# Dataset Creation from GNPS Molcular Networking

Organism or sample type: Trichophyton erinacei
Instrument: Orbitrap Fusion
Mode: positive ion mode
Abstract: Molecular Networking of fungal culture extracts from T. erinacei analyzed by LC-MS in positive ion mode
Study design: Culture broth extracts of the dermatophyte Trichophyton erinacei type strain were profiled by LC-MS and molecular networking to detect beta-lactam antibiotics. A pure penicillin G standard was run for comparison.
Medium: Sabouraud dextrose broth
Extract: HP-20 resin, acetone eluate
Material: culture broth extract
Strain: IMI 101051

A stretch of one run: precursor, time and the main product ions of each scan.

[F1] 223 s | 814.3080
mass | height %
----- | -----
627.1960 | 12
669.3340 | 13
700.2160 | 12
701.2450 | 12
747.2610 | 33
748.3351 | 16
749.2260 | 17
761.2021 | 14
777.2870 | 66
778.3141 | 38
779.2250 | 33
795.2950 | 100
796.3071 | 56
797.2540 | 61

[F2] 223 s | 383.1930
mass | height %
----- | -----
116.0800 | 7
142.1280 | 2
143.0811 | 2
171.0510 | 4
173.0440 | 19
174.0960 | 2
211.0861 | 7
268.2301 | 5
285.0550 | 2
286.1911 | 100
287.1350 | 15
296.1060 | 5
296.9040 | 3
365.0080 | 3

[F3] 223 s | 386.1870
mass | height %
----- | -----
234.0640 | 72
289.0830 | 26
320.2811 | 28
338.1111 | 19
339.1171 | 26
340.1561 | 61
341.1270 | 26
350.1681 | 26
357.1141 | 42
358.1100 | 34
359.2141 | 17
367.1131 | 53
368.1560 | 100
369.1360 | 78

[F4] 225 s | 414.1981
mass | height %
----- | -----
171.0581 | 5
226.1111 | 23
227.1750 | 2
244.1191 | 9
272.0410 | 6
286.1161 | 100
286.9841 | 12
300.1151 | 73
301.0670 | 8
339.1031 | 6
343.0600 | 1
385.0861 | 2
394.9960 | 1
396.1260 | 15

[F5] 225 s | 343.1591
mass | height %
----- | -----
127.1301 | 35
155.0631 | 78
155.8510 | 5
171.1110 | 1
189.1200 | 100
189.8310 | 4
197.9400 | 1
268.0431 | 28
268.7170 | 1
274.0430 | 1
314.0560 | 1
325.0601 | 6
326.1441 | 6

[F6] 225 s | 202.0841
mass | height %
----- | -----
72.0641 | 3
73.0091 | 2
95.0721 | 2
98.0441 | 8
100.0871 | 4
103.1380 | 2
116.0081 | 24
124.1361 | 6
142.0941 | 12
156.1140 | 3
166.0451 | 5
174.0871 | 21
184.1441 | 100
185.0561 | 2

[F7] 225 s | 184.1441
mass | height %
----- | -----
56.9000 | 2
73.0901 | 3
85.0241 | 4
86.0661 | 15
95.0841 | 5
112.1190 | 2
113.1091 | 3
124.1221 | 46
125.0371 | 3
142.0871 | 100
143.0431 | 6
156.0741 | 14
166.1011 | 33
167.0740 | 4

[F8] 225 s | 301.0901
mass | height %
----- | -----
127.0991 | 12
147.1401 | 6
155.0061 | 40
198.0491 | 8
226.0891 | 100
226.9571 | 3
244.0701 | 7
255.2390 | 2
283.1100 | 21
284.0331 | 3

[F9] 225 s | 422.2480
mass | height %
----- | -----
169.0320 | 5
197.0440 | 3
223.1731 | 5
226.1211 | 9
250.1161 | 7
254.1141 | 6
255.0320 | 3
280.1121 | 6
325.0710 | 5
335.1480 | 9
377.2931 | 3
394.2341 | 100
395.1431 | 19
404.1711 | 19

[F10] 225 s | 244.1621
mass | height %
----- | -----
127.0660 | 1
141.0561 | 24
141.9841 | 4
147.0941 | 2
169.0691 | 100
169.9631 | 10
187.1360 | 1

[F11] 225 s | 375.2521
mass | height %
----- | -----
210.1851 | 1
231.1461 | 14
232.1741 | 1
309.2020 | 100
310.1771 | 9
339.1851 | 10
340.1640 | 2
356.2991 | 6
357.1971 | 94
358.1720 | 8

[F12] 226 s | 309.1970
mass | height %
----- | -----
127.1281 | 7
132.0541 | 3
133.0431 | 2
150.1061 | 100
151.1251 | 7
164.0681 | 17
164.9560 | 3
196.1651 | 15
197.1781 | 2
210.1391 | 93
211.0830 | 13
263.1360 | 95
264.1011 | 24
291.1820 | 4

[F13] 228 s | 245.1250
mass | height %
----- | -----
98.0761 | 5
120.1511 | 4
172.0141 | 3
172.9961 | 1
175.1271 | 3
199.1531 | 1
200.1451 | 5
201.1151 | 1
203.0871 | 2
216.2021 | 17
217.1450 | 100
218.1321 | 13
227.1531 | 1

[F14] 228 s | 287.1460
mass | height %
----- | -----
138.0801 | 20
216.1810 | 16
217.1460 | 5
227.0971 | 2
228.1090 | 3
242.0910 | 3
244.1191 | 100
245.1471 | 83
246.1310 | 11
259.1250 | 27
260.1320 | 7
269.0420 | 3
270.1081 | 16
271.0561 | 4

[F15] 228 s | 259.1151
mass | height %
----- | -----
112.0380 | 68
120.1071 | 25
130.0011 | 15
139.9420 | 9
175.0960 | 11
189.1391 | 15
203.1270 | 21
216.0511 | 62
217.1631 | 33
231.1561 | 100
232.2280 | 14
240.2061 | 25
240.9670 | 15
242.0781 | 56

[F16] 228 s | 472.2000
mass | height %
----- | -----
268.0800 | 11
290.1620 | 5
325.1330 | 9
359.1550 | 3
375.1601 | 16
376.1960 | 4
387.1920 | 13
388.2010 | 3
427.2171 | 10
428.1340 | 4
444.1850 | 100
445.2100 | 23
454.1291 | 99
455.1281 | 22

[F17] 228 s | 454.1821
mass | height %
----- | -----
199.1321 | 16
227.0571 | 73
228.0510 | 9
296.0771 | 49
297.0091 | 11
317.2061 | 80
318.1200 | 11
324.1130 | 27
341.1461 | 14
357.1660 | 25
425.2451 | 15
426.2590 | 100
427.2070 | 17
437.1780 | 11

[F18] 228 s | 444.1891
mass | height %
----- | -----
188.1141 | 15
229.1731 | 48
230.0671 | 10
257.1181 | 34
290.1081 | 100
290.9881 | 12
325.1581 | 39
347.1400 | 15
348.1331 | 10
370.1381 | 11
399.2261 | 12
400.2241 | 8
427.1841 | 82
428.1750 | 23

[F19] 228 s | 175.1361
mass | height %
----- | -----
94.1011 | 28
118.1021 | 3
120.0671 | 3
132.1060 | 11
134.0261 | 14
143.1041 | 2
146.1221 | 9
147.1841 | 8
148.1140 | 62
149.0731 | 3
158.0801 | 100
159.0841 | 9
160.1211 | 23
161.0190 | 2

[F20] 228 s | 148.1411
mass | height %
----- | -----
66.9540 | 13
81.8690 | 19
91.0411 | 18
94.0551 | 64
105.0560 | 11
105.9690 | 17
106.9260 | 22
120.0110 | 100
131.0800 | 28
133.0541 | 80
133.9000 | 10
141.1430 | 17
142.0460 | 8
142.9950 | 64

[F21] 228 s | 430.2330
mass | height %
----- | -----
245.0490 | 1
286.1721 | 5
315.1721 | 3
356.1470 | 1
364.2001 | 17
365.1591 | 1
376.1341 | 1
394.2121 | 8
395.1120 | 1
411.3031 | 2
412.2050 | 100
413.1760 | 14

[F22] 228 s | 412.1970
mass | height %
----- | -----
196.1781 | 2
273.1341 | 2
291.1530 | 3
301.1810 | 5
309.1920 | 7
319.1671 | 4
337.1541 | 4
348.1960 | 2
364.1760 | 100
365.1340 | 13
376.1941 | 17
377.1930 | 3
394.1820 | 45
395.1141 | 8

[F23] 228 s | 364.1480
mass | height %
----- | -----
164.1281 | 6
221.2151 | 16
249.1181 | 100
250.0101 | 10
251.1010 | 43
252.1930 | 5
261.1410 | 66
262.1211 | 15
267.0670 | 51
268.1031 | 15
289.0870 | 9
296.2721 | 6
345.1461 | 5
346.0461 | 4

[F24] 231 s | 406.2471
mass | height %
----- | -----
153.1391 | 7
169.1191 | 68
208.1141 | 4
210.1831 | 14
220.0801 | 9
236.1630 | 5
238.0511 | 82
239.0481 | 8
307.2910 | 8
335.1660 | 58
336.1741 | 8
358.1030 | 4
378.2090 | 100
379.1850 | 19

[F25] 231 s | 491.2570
mass | height %
----- | -----
220.1000 | 24
394.0531 | 30
406.2090 | 18
426.1671 | 19
434.2341 | 44
435.0921 | 34
444.2451 | 20
446.1790 | 25
455.0990 | 40
463.2001 | 43
464.2050 | 16
472.1141 | 51
473.1450 | 100
474.1461 | 67

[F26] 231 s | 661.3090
mass | height %
----- | -----
307.2841 | 19
394.1980 | 26
493.3050 | 19
516.9980 | 21
545.2111 | 25
547.1291 | 19
625.1481 | 92
628.8531 | 23
633.1401 | 20
634.1351 | 20
642.2361 | 100
643.1780 | 93
644.2271 | 63
651.8011 | 19

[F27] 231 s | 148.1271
mass | height %
----- | -----
54.9480 | 4
66.9551 | 6
81.9700 | 10
94.0800 | 100
95.0850 | 11
105.0481 | 14
107.0300 | 22
120.1260 | 78
121.0751 | 20
131.0841 | 87
132.0270 | 12
133.0921 | 64

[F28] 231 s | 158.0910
mass | height %
----- | -----
83.9380 | 4
90.8850 | 3
111.0330 | 3
111.8710 | 3
117.1100 | 11
127.9240 | 2
129.1101 | 6
130.1700 | 12
131.0361 | 22
139.0770 | 4
141.1471 | 20
143.0761 | 100
144.0801 | 19

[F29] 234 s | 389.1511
mass | height %
----- | -----
196.0731 | 25
215.1351 | 10
244.0931 | 55
245.0981 | 10
261.1311 | 10
292.1240 | 28
295.1250 | 13
341.1311 | 100
342.1060 | 25
343.0740 | 18
345.0800 | 11
353.1011 | 11
371.1571 | 89
372.1400 | 25

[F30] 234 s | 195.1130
mass | height %
----- | -----
123.1160 | 3
135.1171 | 28
136.1081 | 2
138.1540 | 1
147.0691 | 6
149.1381 | 22
150.1241 | 2
151.0311 | 9
159.0361 | 5
165.0661 | 2
166.0260 | 2
167.1501 | 7
177.1300 | 100
178.0911 | 9
